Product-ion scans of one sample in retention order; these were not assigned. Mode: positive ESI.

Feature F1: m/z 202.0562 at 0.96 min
"m/z","I(rel)"
"161.0296","100"
"119.0190","91"
"142.0350","76"
"179.0402","39"
"101.0084","23"
"124.0244","12"
"137.0296","11"
"160.0458","8"
"143.0190","4"
"184.0455","3"

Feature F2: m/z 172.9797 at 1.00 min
"m/z","I(rel)"
"104.9924","100"
"90.9767","70"
"149.9612","13"
"90.9477","9"
"84.0810","7"
"131.9612","5"
"70.0656","5"
"149.9722","4"
"167.9716","3"
"72.9375","3"

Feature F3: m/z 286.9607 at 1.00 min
"m/z","I(rel)"
"90.9767","100"
"218.9729","22"
"104.9924","12"
"219.1080","4"
"70.0656","3"
"84.0809","3"
"127.0866","3"
"219.0844","2"
"156.0769","1"
"129.1021","1"

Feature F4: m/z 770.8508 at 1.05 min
"m/z","I(rel)"
"226.9518","100"
"158.9643","55"
"90.9768","53"
"362.9251","9"
"294.9403","3"
"430.9150","2"
"91.8863","2"
"441.2312","2"
"613.8443","2"
"397.8869","2"

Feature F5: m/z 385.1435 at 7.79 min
"m/z","I(rel)"
"385.1428","100"
"213.0736","45"
"299.1102","35"
"195.0628","29"
"281.0996","25"
"130.0649","3"
"255.1158","3"
"127.0370","3"
"224.1484","3"
"266.2665","3"

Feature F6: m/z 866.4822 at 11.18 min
"m/z","I(rel)"
"311.2584","100"
"62.0605","28"
"434.2668","11"
"452.2773","9"
"280.2635","7"
"155.0107","5"
"119.0856","5"
"81.0702","4"
"237.2212","3"
"95.0856","3"

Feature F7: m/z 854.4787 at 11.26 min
"m/z","I(rel)"
"299.2583","100"
"62.0605","22"
"440.2784","12"
"422.2672","12"
"119.0860","5"
"268.2643","5"
"155.0110","4"
"605.3071","4"
"379.2239","4"
"59.0497","4"

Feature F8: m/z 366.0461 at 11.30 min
"m/z","I(rel)"
"293.0177","100"
"234.0043","31"
"366.0476","29"
"202.0317","26"
"261.0458","26"
"190.0321","25"
"306.0266","14"
"189.0246","9"
"243.0348","8"
"263.0624","8"

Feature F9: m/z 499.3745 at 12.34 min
"m/z","I(rel)"
"250.1079","100"
"268.1185","40"
"324.1817","34"
"178.1227","33"
"380.2444","15"
"149.0966","12"
"222.1132","12"
"204.1022","9"
"240.1246","8"
"176.1081","8"

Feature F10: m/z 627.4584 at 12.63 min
"m/z","I(rel)"
"322.1292","100"
"276.1236","50"
"232.1334","46"
"230.1179","43"
"378.1931","39"
"304.1169","26"
"169.0497","23"
"204.1394","17"
"294.1338","10"
"278.1386","10"

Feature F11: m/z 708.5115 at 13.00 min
"m/z","I(rel)"
"495.2664","100"
"439.2030","81"
"57.0704","43"
"383.1405","40"
"551.3302","34"
"607.3899","24"
"327.0778","24"
"663.4557","16"
"702.8209","5"
"147.1175","5"

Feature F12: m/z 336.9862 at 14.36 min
"m/z","I(rel)"
"104.9925","100"
"186.9956","49"
"172.9801","17"
"254.9831","9"
"90.9769","8"
"268.9985","5"
"70.0658","2"
"150.1282","2"
"267.9299","2"
"67.0708","1"

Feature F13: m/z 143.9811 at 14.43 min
"m/z","I(rel)"
"79.0182","100"
"70.0130","35"
"88.0233","33"
"56.9654","11"
"91.0280","11"
"80.0161","8"
"120.9650","7"
"61.0078","3"
"100.0334","3"
"89.0214","2"

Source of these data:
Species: Bacteroides thetaiotaomicron
MS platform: Q Exactive
Sample: medium: PSB; extract: C18 SPE, methanol-water (1:1); time: 72 h; method: C18 reverse phase, positive mode, Q Exactive; treatment: Fries extract; strain: VPI-5482
Data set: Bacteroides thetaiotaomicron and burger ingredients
